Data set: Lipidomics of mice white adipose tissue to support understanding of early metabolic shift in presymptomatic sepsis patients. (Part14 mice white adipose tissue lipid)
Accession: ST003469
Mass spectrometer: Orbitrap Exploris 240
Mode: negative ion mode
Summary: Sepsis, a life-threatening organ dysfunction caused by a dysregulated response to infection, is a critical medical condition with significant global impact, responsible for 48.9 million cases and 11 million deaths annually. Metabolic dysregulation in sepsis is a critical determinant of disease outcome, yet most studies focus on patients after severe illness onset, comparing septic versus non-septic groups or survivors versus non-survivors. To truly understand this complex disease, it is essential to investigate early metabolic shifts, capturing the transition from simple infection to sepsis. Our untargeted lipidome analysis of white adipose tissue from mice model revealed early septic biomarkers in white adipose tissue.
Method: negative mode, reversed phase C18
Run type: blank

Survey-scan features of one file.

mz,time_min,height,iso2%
583.891,20.61,2.6e4,-
935.796,20.63,2.9e4,-
770.866,20.63,2.8e4,-
232.915,20.64,4.0e4,-
449.312,20.64,3.1e4,-
449.855,20.64,3.0e4,-
627.256,20.64,2.3e4,-
622.878,20.65,3.3e4,-
657.889,20.65,3.0e4,-
288.936,20.65,2.6e4,-
612.848,20.65,2.3e4,-
350.956,20.65,2.2e4,-
558.811,20.66,3.4e4,-
295.955,20.66,3.0e4,-
546.931,20.66,2.5e4,-
586.811,20.66,2.2e4,-
340.899,20.67,3.4e4,-
733.831,20.67,3.0e4,-
460.865,20.67,2.7e4,-
353.200,20.67,2.3e4,-
227.494,20.67,2.2e4,-
384.862,20.68,4.7e4,-
258.916,20.68,3.9e4,-
530.866,20.68,3.8e4,-
802.816,20.68,3.6e4,-
359.973,20.68,3.5e4,-
656.813,20.68,2.4e4,-
664.826,20.69,2.8e4,-
322.904,20.69,2.7e4,-
485.911,20.69,2.4e4,-
652.803,20.70,4.9e4,-
342.969,20.70,3.6e4,-
705.821,20.70,3.4e4,-
583.118,20.70,3.3e4,-
735.844,20.70,3.3e4,-
486.903,20.70,3.2e4,-
227.967,20.70,3.2e4,-
378.276,20.70,3.2e4,-
543.873,20.70,2.9e4,-
456.132,20.70,2.8e4,-
381.868,20.70,2.6e4,-
410.956,20.71,3.3e4,-
644.852,20.71,2.7e4,-
531.883,20.72,4.4e4,-
390.880,20.72,4.2e4,-
597.134,20.72,3.8e4,-
840.789,20.72,3.7e4,-
419.320,20.72,2.7e4,-
453.942,20.72,2.5e4,-
893.810,20.74,3.8e4,-
316.936,20.75,2.7e4,-
408.887,20.75,2.2e4,-
370.886,20.76,3.0e4,-
223.886,20.76,2.8e4,-
381.958,20.76,2.7e4,-
380.159,20.76,2.7e4,-
495.849,20.76,2.4e4,-
522.195,20.77,5.0e4,-
720.790,20.77,4.7e4,-
707.843,20.77,4.4e4,-
679.819,20.77,3.4e4,-
359.875,20.77,3.0e4,-
852.817,20.77,2.3e4,-
222.878,20.77,2.2e4,-
856.765,20.78,4.4e4,-
724.800,20.78,2.8e4,-
284.899,20.78,2.5e4,-
355.158,20.79,5.3e4,-
908.777,20.79,3.3e4,-
339.915,20.79,2.9e4,-
646.243,20.79,2.7e4,-
422.230,20.79,2.6e4,-
557.834,20.79,2.5e4,-
728.827,20.80,4.3e4,-
383.189,20.80,4.1e4,-
717.785,20.80,3.2e4,-
250.982,20.80,2.8e4,-
320.903,20.80,2.7e4,-
307.935,20.80,2.2e4,-
587.826,20.80,2.2e4,-
593.122,20.80,2.2e4,-
934.782,20.81,3.5e4,-
760.837,20.81,3.0e4,-
712.840,20.81,2.9e4,-
449.312,20.81,2.4e4,-
227.495,20.81,2.3e4,-
570.837,20.82,4.8e4,-
529.869,20.82,3.9e4,-
815.794,20.82,3.8e4,-
444.939,20.82,3.4e4,-
418.915,20.82,3.3e4,-
396.891,20.83,3.7e4,-
688.832,20.83,2.9e4,-
554.891,20.83,2.8e4,-
417.899,20.83,2.5e4,-
344.135,20.83,2.4e4,-
221.842,20.84,3.3e4,-
944.809,20.84,2.9e4,-
589.841,20.84,2.6e4,-
606.195,20.84,2.4e4,-
543.872,20.86,3.6e4,-
796.813,20.86,3.2e4,-
732.816,20.86,3.0e4,-
516.827,20.86,2.9e4,-
863.787,20.86,2.8e4,-
353.200,20.86,2.7e4,-
252.917,20.86,2.4e4,-
417.925,20.86,2.3e4,-
996.822,20.86,2.2e4,-
653.816,20.87,3.8e4,-
461.882,20.87,3.1e4,-
410.956,20.87,3.0e4,-
543.845,20.87,2.6e4,-
561.840,20.88,4.0e4,-
629.828,20.88,3.7e4,-
553.900,20.88,2.9e4,-
1002.768,20.88,2.7e4,-
660.841,20.89,5.4e4,-
545.187,20.89,3.7e4,-
265.886,20.89,2.9e4,-
322.904,20.89,2.4e4,-
733.830,20.89,2.4e4,-
434.862,20.90,4.5e4,-
232.932,20.90,3.9e4,-
584.815,20.90,3.7e4,-
221.903,20.90,2.9e4,-
425.865,20.91,5.0e4,-
286.861,20.91,4.0e4,-
694.786,20.91,3.3e4,-
318.952,20.91,2.6e4,-
204.980,20.91,2.3e4,-
331.979,20.91,2.2e4,-
870.805,20.92,3.3e4,-
388.891,20.92,3.1e4,-
370.886,20.93,2.7e4,-
699.811,20.93,2.6e4,-
315.041,20.94,5.1e4,-
522.195,20.94,4.4e4,-
390.880,20.94,2.8e4,-
721.805,20.94,2.8e4,-
200.940,20.95,5.1e4,-
444.939,20.95,3.8e4,-
840.788,20.95,3.2e4,-
706.812,20.98,5.2e4,-
638.824,20.98,5.2e4,-
552.822,20.98,4.9e4,-
485.886,20.99,5.0e4,-
620.810,20.99,4.7e4,-
599.869,20.99,4.5e4,-
574.848,20.99,4.0e4,-
760.778,21.00,5.1e4,-
861.851,21.00,4.7e4,-
815.792,21.00,4.6e4,-
837.784,21.00,4.4e4,-
664.828,21.00,4.4e4,-
680.883,21.01,5.3e4,-
955.773,21.01,5.3e4,-
544.908,21.01,5.2e4,-
748.871,21.01,5.2e4,-
973.761,21.01,5.1e4,-
865.793,21.01,4.7e4,-
437.892,21.01,4.4e4,-
810.838,21.02,5.2e4,-
264.934,21.02,5.1e4,-
667.856,21.02,4.2e4,-
896.753,21.02,4.0e4,-
982.773,21.02,3.7e4,-
750.804,21.03,4.9e4,-
1138.744,21.03,4.8e4,-
894.804,21.03,4.0e4,-
523.850,21.03,4.0e4,-
678.813,21.04,5.4e4,-
674.862,21.04,4.2e4,-
455.862,21.04,3.9e4,-
760.831,21.04,3.7e4,-
818.792,21.05,5.3e4,-
814.787,21.05,4.8e4,-
944.750,21.05,4.4e4,-
974.757,21.05,4.4e4,-
610.827,21.05,4.3e4,-
970.748,21.05,4.1e4,-
347.003,21.06,4.9e4,-
412.809,21.06,4.5e4,-
770.801,21.06,4.4e4,-
765.851,21.06,3.8e4,-
808.773,21.06,3.7e4,-
328.904,21.07,5.3e4,-
906.777,21.07,5.1e4,-
636.760,21.07,5.0e4,-
397.889,21.07,4.1e4,-
614.827,21.07,4.0e4,-
203.941,21.09,5.1e4,-
445.845,21.09,4.5e4,-
474.853,21.09,4.1e4,-
561.888,21.09,3.6e4,-
257.919,21.09,3.1e4,-
767.792,21.09,2.4e4,-
323.997,21.10,5.4e4,-
569.846,21.10,5.0e4,-
754.760,21.10,3.9e4,-
